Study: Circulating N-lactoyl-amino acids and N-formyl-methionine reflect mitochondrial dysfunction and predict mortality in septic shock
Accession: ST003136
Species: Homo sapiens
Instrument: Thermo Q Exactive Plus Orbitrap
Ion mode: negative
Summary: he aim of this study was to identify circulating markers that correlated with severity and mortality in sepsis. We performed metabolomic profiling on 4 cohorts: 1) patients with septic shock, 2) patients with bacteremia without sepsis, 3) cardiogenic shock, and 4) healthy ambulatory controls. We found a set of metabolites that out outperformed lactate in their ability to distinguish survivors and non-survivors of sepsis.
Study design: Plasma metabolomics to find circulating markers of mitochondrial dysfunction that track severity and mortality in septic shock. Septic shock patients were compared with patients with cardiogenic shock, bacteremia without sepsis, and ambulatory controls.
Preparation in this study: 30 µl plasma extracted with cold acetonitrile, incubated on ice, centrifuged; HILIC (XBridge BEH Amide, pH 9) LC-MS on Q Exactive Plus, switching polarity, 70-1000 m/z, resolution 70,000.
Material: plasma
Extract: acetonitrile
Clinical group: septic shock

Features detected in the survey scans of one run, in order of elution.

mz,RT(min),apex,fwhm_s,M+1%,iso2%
448.847,5.40,9.5e4,19,-,-
95.986,5.40,7.1e4,8,-,-
134.047,5.40,5.5e4,13,-,-
123.020,5.40,4.2e4,8,-,-
572.860,5.40,4.1e4,6,-,-
181.072,5.42,7.9e5,5,-,-
269.088,5.42,5.1e5,4,-,-
200.033,5.42,2.1e5,6,-,-
238.093,5.42,1.7e5,7,-,-
217.012,5.42,1.7e5,9,-,-
244.114,5.42,1.2e5,5,-,-
441.052,5.42,1.1e5,6,-,-
151.061,5.42,9.3e4,4,-,-
297.103,5.42,8.3e4,12,-,-
824.724,5.42,6.0e4,14,-,-
352.868,5.42,5.6e4,8,-,-
134.036,5.42,3.9e4,8,-,-
94.005,5.42,3.6e4,8,-,-
337.055,5.44,7.0e5,5,-,-
238.994,5.44,3.7e5,13,-,-
343.075,5.44,3.4e5,5,-,-
201.017,5.44,3.1e5,15,-,-
157.003,5.44,2.8e5,15,-,-
277.033,5.44,1.9e5,6,-,-
139.994,5.44,1.4e5,19,-,-
168.991,5.44,1.3e5,13,-,-
295.907,5.44,1.3e5,17,-,-
217.108,5.44,1.2e5,7,-,-
170.970,5.44,1.1e5,6,-,-
435.032,5.44,1.0e5,7,-,-
283.054,5.44,8.9e4,8,-,-
127.051,5.44,8.3e4,5,-,-
313.936,5.44,8.3e4,13,-,-
251.098,5.44,7.6e4,7,-,-
212.032,5.44,7.0e4,12,-,-
214.049,5.44,6.3e4,14,-,-
726.746,5.44,5.0e4,6,-,-
88.041,5.46,5.0e5,12,-,-
97.977,5.46,4.5e5,12,-,-
434.948,5.46,3.5e5,8,-,-
256.948,5.46,2.5e5,16,-,-
190.011,5.46,2.1e5,9,-,-
534.884,5.46,1.5e5,6,-,-
296.883,5.46,7.5e4,7,-,-
113.000,5.46,6.0e4,19,-,-
137.036,5.46,3.8e4,8,-,-
212.958,5.48,8.8e5,19,-,-
335.930,5.48,7.9e5,12,6,28
744.853,5.48,7.0e5,8,22,61
490.857,5.48,6.2e5,16,13,36
784.788,5.48,5.8e5,7,26,57
336.971,5.48,5.1e5,13,18,16
454.919,5.48,4.9e5,9,-,-
604.866,5.48,4.7e5,12,18,43
338.929,5.48,4.6e5,10,-,-
132.947,5.48,4.4e5,13,-,-
648.854,5.48,3.3e5,8,19,54
882.766,5.48,3.2e5,8,-,-
552.896,5.48,2.9e5,8,-,-
436.907,5.48,2.6e5,10,-,-
842.830,5.48,2.6e5,6,-,-
214.956,5.48,2.0e5,15,-,-
532.925,5.48,1.6e5,9,-,-
158.982,5.48,1.6e5,15,-,-
240.952,5.48,1.5e5,13,-,-
844.829,5.48,1.3e5,7,-,-
980.742,5.48,1.0e5,5,-,-
159.056,5.48,9.9e4,16,-,-
391.896,5.48,9.5e4,13,-,-
122.960,5.48,8.8e4,16,-,-
644.800,5.48,8.5e4,16,-,-
353.168,5.48,8.1e4,8,-,-
394.895,5.48,7.8e4,14,-,-
258.964,5.48,7.7e4,12,-,-
296.919,5.48,7.3e4,7,-,-
480.933,5.48,7.1e4,9,-,-
356.923,5.48,6.8e4,8,-,-
632.860,5.48,6.7e4,7,-,-
489.873,5.48,6.7e4,13,-,-
748.852,5.48,5.9e4,5,-,-
452.902,5.50,6.1e5,13,-,-
550.878,5.50,5.3e5,8,15,44
356.941,5.50,5.0e5,8,-,-
433.907,5.50,4.7e5,8,-,-
143.970,5.50,2.4e5,14,-,-
173.082,5.50,2.4e5,8,-,-
237.953,5.50,2.3e5,12,-,-
160.968,5.50,2.3e5,19,-,-
454.900,5.50,2.1e5,12,-,-
144.973,5.50,2.1e5,15,-,-
531.884,5.50,1.9e5,7,-,-
884.766,5.50,1.6e5,6,-,-
412.908,5.50,1.3e5,7,-,-
134.944,5.50,1.3e5,14,-,-
328.901,5.50,1.3e5,10,-,-
650.875,5.50,1.2e5,7,-,-
340.928,5.50,1.1e5,9,-,-
742.777,5.50,1.1e5,10,-,-
438.905,5.50,1.0e5,9,-,-
171.006,5.50,9.9e4,14,-,-
435.905,5.50,9.7e4,9,-,-
690.810,5.50,9.6e4,12,-,-
510.885,5.50,8.4e4,10,-,-
188.005,5.50,7.8e4,7,-,-
788.766,5.50,7.7e4,12,-,-
592.831,5.50,7.2e4,13,-,-
199.038,5.50,7.1e4,7,-,-
426.877,5.50,6.5e4,6,-,-
258.946,5.50,4.8e4,10,-,-
130.051,5.52,5.8e5,7,-,-
577.925,5.52,4.9e5,6,-,-
440.948,5.52,4.8e5,7,-,-
678.913,5.52,4.5e5,6,-,-
339.961,5.52,3.3e5,6,-,-
91.022,5.52,3.3e5,6,-,-
354.925,5.52,3.2e5,15,-,-
675.902,5.52,3.0e5,5,-,-
191.007,5.52,2.7e5,6,-,-
538.925,5.52,2.6e5,5,-,-
169.002,5.52,2.4e5,6,-,-
437.938,5.52,2.4e5,7,-,-
326.940,5.52,2.4e5,6,-,-
228.028,5.52,2.3e5,7,-,-
680.914,5.52,2.1e5,5,-,-
579.925,5.52,2.0e5,5,-,-
187.109,5.52,1.9e5,6,-,-
442.946,5.52,1.8e5,6,-,-
410.998,5.52,1.6e5,5,-,-
344.969,5.52,1.3e5,6,-,-
776.890,5.52,1.3e5,7,-,-
535.915,5.52,1.2e5,6,-,-
720.847,5.52,1.2e5,6,-,-
323.930,5.52,1.2e5,7,-,-
158.923,5.52,1.1e5,14,-,-
540.923,5.52,1.1e5,5,-,-
241.984,5.52,1.1e5,5,-,-
436.946,5.52,9.5e4,10,-,-
715.839,5.52,9.0e4,5,-,-
314.931,5.52,7.3e4,13,-,-
88.238,5.52,6.6e4,8,-,-
102.038,5.52,5.8e4,27,-,-
223.062,5.54,6.3e5,5,-,-
342.971,5.54,6.1e5,7,-,-
173.054,5.54,5.1e5,8,-,-
172.012,5.54,4.9e5,8,-,-
417.019,5.54,4.8e5,5,-,-
414.008,5.54,4.7e5,6,-,-
219.038,5.54,4.0e5,8,-,-
514.995,5.54,3.6e5,5,-,-
91.054,5.54,3.4e5,7,-,-
175.012,5.54,3.3e5,7,-,-
91.053,5.54,3.2e5,6,-,-
316.031,5.54,3.2e5,5,-,-
511.985,5.54,2.8e5,5,-,-
93.055,5.54,2.7e5,6,-,-
170.043,5.54,2.6e5,8,-,-
147.017,5.54,2.5e5,6,-,-
170.033,5.54,2.4e5,7,-,-
319.041,5.54,2.4e5,6,-,-
92.048,5.54,2.0e5,6,-,-
91.055,5.54,1.7e5,7,-,-
187.997,5.54,1.6e5,6,-,-
612.972,5.54,1.6e5,5,-,-
172.002,5.54,1.5e5,14,-,-
244.994,5.54,1.4e5,6,-,-
424.917,5.54,1.3e5,7,-,-
89.038,5.54,1.2e5,7,-,-
516.993,5.54,1.1e5,5,-,-
484.938,5.54,1.1e5,8,-,-
119.045,5.54,1.0e5,8,-,-
144.007,5.54,9.7e4,7,-,-
677.902,5.54,9.6e4,5,-,-
522.894,5.54,9.1e4,7,-,-
369.008,5.54,7.3e4,5,-,-
141.955,5.54,5.6e4,17,-,-
619.947,5.56,3.2e5,6,-,-
456.030,5.56,3.1e5,6,-,-
461.950,5.56,2.6e5,6,-,-
91.079,5.56,2.4e5,7,-,-
358.053,5.56,2.3e5,6,-,-
156.971,5.56,2.3e5,14,-,-
91.047,5.56,2.2e5,9,-,-
157.017,5.56,1.9e5,8,-,-
156.964,5.56,1.7e5,10,-,-
554.007,5.56,1.4e5,5,-,-
365.971,5.56,1.0e5,5,-,-
92.057,5.56,9.2e4,5,-,-
521.970,5.58,8.2e5,6,-,-
299.088,5.58,8.2e5,5,-,-
168.018,5.58,8.0e5,7,-,-
133.081,5.58,7.8e5,7,-,-
265.995,5.58,7.0e5,6,-,-
112.052,5.58,5.6e5,6,-,-
363.973,5.58,4.5e5,6,-,-
230.019,5.58,2.7e5,7,-,-
211.024,5.58,2.4e5,6,-,-
157.020,5.58,2.3e5,13,-,-
160.993,5.58,2.2e5,14,-,-
523.969,5.58,2.1e5,6,-,-
168.078,5.58,1.9e5,12,-,-
229.037,5.58,1.6e5,5,-,-
131.059,5.58,1.6e5,5,-,-
427.012,5.58,1.3e5,5,-,-
717.925,5.58,1.2e5,5,-,-
329.035,5.58,1.2e5,5,-,-
293.919,5.58,9.3e4,14,-,-
757.859,5.58,7.5e4,6,-,-
659.882,5.58,7.4e4,5,-,-
210.029,5.58,7.3e4,6,-,-
394.878,5.60,4.0e5,16,-,-
310.126,5.60,3.7e5,6,-,-
156.962,5.60,2.6e5,13,-,-
316.146,5.60,2.1e5,5,-,-
258.050,5.60,1.9e5,6,-,-
214.024,5.60,1.6e5,7,-,-
559.926,5.60,1.3e5,5,-,-
546.823,5.60,7.8e4,7,-,-
136.040,5.60,7.8e4,28,-,-
296.901,5.62,4.1e5,19,-,-
239.077,5.62,4.1e5,7,-,-
201.125,5.62,2.7e5,5,-,-
311.099,5.62,2.6e5,5,-,-
245.097,5.62,2.1e5,6,-,-
221.031,5.62,1.8e5,7,-,-
145.062,5.62,5.7e4,6,-,-
138.020,5.62,4.4e4,7,-,-
248.065,5.64,7.2e5,5,-,-
179.038,5.64,7.0e5,6,-,-
271.114,5.64,5.8e5,10,-,-
156.924,5.64,5.8e5,5,-,-
131.035,5.64,3.1e5,15,-,-
277.134,5.64,3.1e5,9,-,-
287.077,5.64,2.0e5,5,-,-
149.046,5.64,1.9e5,7,-,-
265.075,5.64,1.4e5,14,-,-
254.891,5.64,1.0e5,9,-,-
314.006,5.64,9.9e4,6,-,-
879.895,5.64,9.5e4,8,-,-
244.114,5.64,7.4e4,10,-,-
151.061,5.64,7.3e4,6,-,-
492.837,5.64,6.9e4,5,-,-
98.949,5.64,4.8e4,6,-,-
199.002,5.66,4.7e5,5,-,-
252.893,5.66,4.5e5,7,-,-
327.153,5.66,4.1e5,5,-,-
269.088,5.66,3.4e5,6,-,-
193.035,5.66,3.3e5,6,-,-
350.870,5.66,2.4e5,8,-,-
275.108,5.66,2.4e5,4,-,-
212.160,5.66,2.2e5,6,-,-
249.082,5.66,2.1e5,5,-,-
133.014,5.66,2.0e5,6,-,-
318.096,5.66,1.8e5,5,-,-
196.926,5.66,1.8e5,8,-,-
154.062,5.66,1.5e5,8,-,-
109.041,5.66,1.2e5,7,-,-
394.859,5.66,1.0e5,7,-,-
296.883,5.66,1.0e5,7,-,-
296.978,5.66,1.0e5,5,-,-
352.868,5.66,7.6e4,5,-,-
97.965,5.66,7.3e4,19,-,-
134.047,5.66,5.6e4,9,-,-
150.023,5.66,4.4e4,5,-,-
72.009,5.68,6.6e5,5,-,-
94.981,5.68,4.5e5,5,-,-
156.007,5.68,4.3e5,4,-,-
116.960,5.68,3.7e5,7,-,-
236.861,5.68,3.2e5,5,-,-
182.032,5.68,2.9e5,6,-,-
163.025,5.68,2.5e5,5,-,-
267.092,5.68,1.7e5,8,-,-
334.839,5.68,1.6e5,5,-,-
105.019,5.68,1.4e5,6,-,-
203.104,5.68,1.3e5,6,-,-
215.033,5.68,9.0e4,6,-,-
175.025,5.68,8.4e4,5,-,-
128.035,5.68,7.5e4,7,-,-
106.059,5.68,7.5e4,7,-,-
159.066,5.68,7.3e4,6,-,-
76.970,5.68,6.6e4,5,-,-
147.030,5.68,6.3e4,5,-,-
106.041,5.68,5.3e4,5,-,-
137.036,5.68,5.1e4,5,-,-
117.019,5.70,3.3e5,5,-,-
392.938,5.70,1.6e5,7,-,-
99.045,5.70,7.4e4,7,-,-
84.009,5.70,6.3e4,7,-,-
264.095,5.71,8.7e5,5,-,-
336.971,5.71,6.9e5,3,-,-
418.975,5.71,6.6e5,3,-,-
179.038,5.71,6.0e5,5,-,-
113.025,5.71,5.9e5,7,-,-
294.961,5.71,3.1e5,5,-,-
171.028,5.73,8.1e5,34,-,-
173.053,5.73,7.7e5,7,-,-
524.996,5.73,5.1e5,5,-,-
508.964,5.73,5.1e5,6,-,-
664.984,5.73,4.1e5,10,-,-
282.057,5.73,4.1e5,8,-,-
582.981,5.73,3.8e5,3,-,-
209.055,5.73,3.7e5,5,-,-
212.065,5.73,3.2e5,9,-,-
311.099,5.73,1.4e5,5,-,-
731.013,5.75,8.1e5,8,31,-
590.968,5.75,6.2e5,6,-,-
672.971,5.75,4.9e5,7,-,-
754.974,5.75,4.2e5,6,-,-
170.044,5.75,3.6e5,8,-,-
836.977,5.75,2.7e5,9,-,-
174.037,5.75,2.5e5,28,-,-
198.027,5.75,2.2e5,5,-,-
895.018,5.75,2.2e5,10,-,-
746.987,5.75,2.1e5,9,-,-
730.049,5.75,1.6e5,5,-,-
606.999,5.75,1.5e5,5,-,-
484.040,5.77,7.8e5,5,-,-
116.972,5.77,7.2e5,36,-,-
568.050,5.77,7.1e5,6,-,-
140.992,5.77,6.9e5,7,-,-
238.031,5.77,6.3e5,6,-,-
650.053,5.77,5.4e5,6,-,-
566.044,5.77,4.4e5,5,-,-
813.016,5.77,4.2e5,10,-,-
732.056,5.77,4.1e5,6,-,-
79.451,5.77,3.1e5,6,-,-
185.043,5.77,2.5e5,31,-,-
676.992,5.77,1.7e5,6,-,-
651.011,5.77,1.5e5,6,-,-
124.047,5.77,1.4e5,20,-,-
371.015,5.77,1.3e5,6,-,-
109.986,5.77,1.1e5,22,-,-
305.038,5.79,7.8e5,33,-,-
223.031,5.79,7.7e5,31,-,-
932.025,5.79,2.2e5,9,-,-
962.050,5.79,2.2e5,14,-,-
73.002,5.79,1.7e5,16,-,-
82.114,5.79,1.5e5,9,-,-
292.004,5.79,1.5e5,5,-,-
124.040,5.79,1.0e5,14,-,-
82.003,5.81,8.8e5,8,-,-
523.063,5.81,4.8e5,7,-,-
944.006,5.81,4.2e5,7,-,-
686.017,5.81,3.4e5,14,-,-
554.040,5.81,3.0e5,14,-,-
687.069,5.81,2.3e5,6,-,-
108.007,5.81,2.2e5,34,-,-
253.031,5.81,1.7e5,6,-,-
636.493,5.81,1.6e5,14,-,-
387.047,5.83,8.2e5,31,-,-
304.851,5.83,3.8e5,13,-,-
809.022,5.83,3.4e5,15,99,-
605.067,5.83,2.6e5,6,-,-
381.039,5.83,2.5e5,8,-,-
444.985,5.83,2.3e5,8,-,-
874.487,5.83,1.8e5,9,-,-
545.046,5.83,1.7e5,6,-,-
606.971,5.83,1.3e5,8,-,-
387.001,5.85,8.1e5,33,-,-
70.340,5.85,6.7e5,18,-,-
717.044,5.85,5.8e5,20,-,-
862.003,5.85,4.6e5,10,-,-
79.451,5.85,3.7e5,8,-,-
533.992,5.85,3.6e5,17,-,-
880.047,5.85,3.5e5,20,-,-
891.024,5.85,3.3e5,9,-,-
850.023,5.85,3.2e5,8,-,-
118.970,5.85,3.2e5,18,-,-
97.027,5.85,2.7e5,11,-,-
838.043,5.85,2.4e5,10,-,-
73.002,5.85,2.3e5,14,-,-
140.009,5.85,2.2e5,13,-,-
914.985,5.85,2.0e5,6,-,-
212.075,5.85,2.0e5,116,-,-
823.009,5.85,2.0e5,7,-,-
903.508,5.85,1.9e5,13,-,-
374.015,5.85,1.8e5,14,-,-
263.020,5.85,1.8e5,10,-,-
401.130,5.87,7.2e5,6,-,-
117.019,5.87,6.0e5,6,-,-
305.200,5.87,5.3e5,16,-,-
305.047,5.87,5.0e5,33,-,-
657.499,5.87,4.7e5,10,-,-
483.133,5.87,4.6e5,6,-,-
223.131,5.87,4.3e5,24,-,-
768.021,5.87,4.0e5,11,56,-
74.025,5.87,3.9e5,5,-,-
469.057,5.87,3.6e5,18,-,-
308.031,5.87,3.4e5,29,-,-
387.279,5.87,3.3e5,16,-,-
387.060,5.87,2.9e5,13,-,-
616.997,5.87,2.8e5,10,-,-
920.045,5.87,2.7e5,9,-,-
739.502,5.87,2.6e5,10,-,-
780.503,5.87,2.4e5,17,-,-
821.505,5.87,2.3e5,11,-,-
354.016,5.87,1.4e5,20,-,-
88.563,5.87,1.3e5,11,-,-
141.028,5.89,8.7e5,25,-,-
127.997,5.89,8.4e5,34,-,-
961.047,5.89,6.3e5,20,-,-
